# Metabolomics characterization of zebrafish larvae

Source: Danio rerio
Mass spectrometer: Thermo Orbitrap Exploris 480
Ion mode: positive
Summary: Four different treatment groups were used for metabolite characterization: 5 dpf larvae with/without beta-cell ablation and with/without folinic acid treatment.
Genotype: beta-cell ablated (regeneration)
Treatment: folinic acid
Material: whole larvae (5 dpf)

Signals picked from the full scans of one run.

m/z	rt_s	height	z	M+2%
86.953	343	1.4e5	-	-
780.432	343	1.2e5	-	-
92.622	343	9.7e4	-	-
479.847	343	8.9e4	-	-
240.080	343	6.1e5	-	-
295.165	343	3.9e5	-	-
296.147	343	2.6e5	-	-
167.076	343	1.1e5	-	-
351.152	343	9.4e4	-	-
164.048	345	8.7e4	-	-
89.618	346	3.1e5	-	-
92.510	346	1.9e5	-	-
89.729	346	1.9e5	-	-
86.953	346	1.8e5	-	-
769.557	346	1.4e5	-	-
296.169	346	9.6e4	-	-
690.513	346	8.1e4	-	-
720.555	348	1.2e5	-	-
84.062	348	1.3e5	-	-
545.385	348	1.1e5	-	-
859.603	348	1.1e5	-	-
345.144	348	1.0e5	-	-
87.064	348	8.7e4	-	-
835.597	349	3.0e5	-	-
165.054	349	2.3e5	-	-
740.518	349	2.1e5	-	-
89.843	349	2.0e5	-	-
874.595	349	1.9e5	-	-
662.484	349	1.2e5	-	-
92.622	349	1.0e5	-	-
121.076	349	8.3e4	-	-
501.359	351	1.6e5	-	-
186.039	353	2.6e5	-	-
718.538	354	4.9e5	-	-
92.510	354	1.8e5	-	-
210.048	354	1.6e5	-	-
78.176	354	1.3e5	-	-
875.599	354	1.2e5	-	-
82.400	354	1.0e5	-	-
785.585	354	3.2e5	1	-
89.843	354	2.1e5	-	-
84.062	354	1.1e5	-	-
632.474	354	8.3e4	-	-
82.053	356	5.7e5	-	-
86.953	356	1.6e5	-	-
744.599	356	1.1e5	-	-
618.458	356	1.0e5	-	-
235.111	356	9.4e4	-	-
92.510	356	2.0e5	-	-
82.400	356	1.3e5	-	-
127.087	357	2.0e5	-	-
806.697	357	1.4e5	-	-
840.619	357	9.2e4	-	-
672.911	357	8.3e4	-	-
743.598	358	5.0e5	-	-
772.584	358	1.2e5	-	-
836.606	358	9.5e4	-	-
822.598	359	7.7e5	1	17
792.589	359	6.2e5	1	-
766.574	359	5.3e5	1	-
238.057	359	4.3e5	-	-
719.541	359	1.9e5	-	-
86.953	359	1.8e5	-	-
708.545	359	1.1e5	-	-
744.554	360	6.6e5	1	23
717.591	360	5.6e5	1	13
748.527	360	5.1e5	1	-
865.626	360	3.9e5	1	-
790.536	360	3.8e5	-	-
171.113	360	2.7e5	1	-
89.843	360	2.5e5	-	-
779.577	360	2.3e5	-	-
92.510	360	2.3e5	-	-
723.515	360	1.4e5	-	-
224.041	360	1.3e5	-	-
92.622	360	1.2e5	-	-
84.948	360	1.1e5	-	-
201.645	360	1.0e5	-	-
84.286	360	9.3e4	-	-
538.377	360	9.2e4	-	-
516.364	360	8.4e4	-	-
82.053	360	5.8e5	-	-
80.037	360	2.0e5	-	-
700.572	360	1.8e5	1	-
749.618	360	1.1e5	-	-
720.523	360	9.0e4	-	-
676.500	361	1.1e5	-	-
844.526	361	9.0e4	-	-
318.081	362	4.7e5	-	-
496.340	362	3.9e5	-	-
721.588	362	2.4e5	1	-
770.569	362	1.9e5	-	-
524.373	362	1.5e5	-	-
522.356	362	1.2e5	-	-
237.075	362	1.1e5	-	-
854.567	362	1.1e5	-	-
813.684	362	1.1e5	-	-
787.670	362	9.3e4	-	-
530.380	362	8.8e4	-	-
258.060	362	8.3e4	-	-
